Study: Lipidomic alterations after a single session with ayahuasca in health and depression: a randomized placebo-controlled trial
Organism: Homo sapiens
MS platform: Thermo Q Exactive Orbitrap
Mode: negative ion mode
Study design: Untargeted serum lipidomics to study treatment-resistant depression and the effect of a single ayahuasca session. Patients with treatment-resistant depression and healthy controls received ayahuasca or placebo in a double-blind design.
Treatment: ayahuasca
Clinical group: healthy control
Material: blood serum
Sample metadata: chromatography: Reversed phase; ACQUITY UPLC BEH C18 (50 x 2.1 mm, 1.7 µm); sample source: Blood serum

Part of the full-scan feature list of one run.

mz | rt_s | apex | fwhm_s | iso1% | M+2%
997.8296 | 623 | 8.1e5 | 5 | 67 | -
174.9547 | 624 | 6.9e5 | 34 | - | -
453.2893 | 624 | 5.6e5 | 18 | - | -
965.8511 | 625 | 1.4e6 | 6 | 73 | -
286.9122 | 625 | 1.3e6 | 38 | - | -
390.3127 | 625 | 1.3e6 | 114 | - | -
591.5725 | 625 | 9.3e5 | 15 | - | -
288.9092 | 625 | 5.8e5 | 36 | - | -
759.5662 | 625 | 7.2e5 | 16 | 38 | -
941.8063 | 625 | 6.0e5 | 6 | 59 | 57
232.9247 | 626 | 5.9e6 | 45 | - | -
509.3595 | 626 | 5.8e5 | 4 | - | -
660.3462 | 627 | 9.1e5 | 17 | - | -
234.9216 | 627 | 7.1e5 | 36 | - | -
541.3477 | 627 | 7.0e5 | 17 | - | -
769.3162 | 627 | 5.6e5 | 7 | 52 | -
124.9914 | 627 | 2.7e6 | 35 | - | -
254.9488 | 627 | 1.7e6 | 46 | - | -
478.3277 | 627 | 1.3e6 | 32 | - | -
284.9906 | 627 | 1.2e6 | 46 | - | -
868.6082 | 627 | 1.1e6 | 29 | 50 | -
658.3734 | 627 | 1.1e6 | 14 | - | -
741.2983 | 627 | 9.9e5 | 11 | 66 | 63
615.2707 | 627 | 8.5e5 | 20 | - | -
675.2914 | 627 | 7.2e5 | 32 | 52 | -
687.3098 | 627 | 7.1e5 | 36 | - | -
803.2628 | 627 | 6.9e5 | 14 | 54 | -
765.2872 | 627 | 6.8e5 | 12 | 66 | 45
496.3133 | 627 | 6.1e5 | 8 | - | -
292.8917 | 628 | 2.0e6 | 40 | - | -
519.2404 | 628 | 1.2e6 | 35 | - | -
396.9310 | 628 | 1.1e6 | 45 | - | -
406.2892 | 628 | 7.7e5 | 32 | - | -
300.0096 | 629 | 1.3e6 | 103 | - | -
591.3183 | 630 | 2.3e6 | 27 | 42 | 17
366.9936 | 630 | 7.8e5 | 48 | - | -
540.3216 | 630 | 1.6e7 | 28 | 34 | -
523.3314 | 630 | 8.8e6 | 31 | - | -
202.9875 | 630 | 4.3e6 | 67 | - | -
540.3472 | 630 | 3.9e6 | 31 | - | -
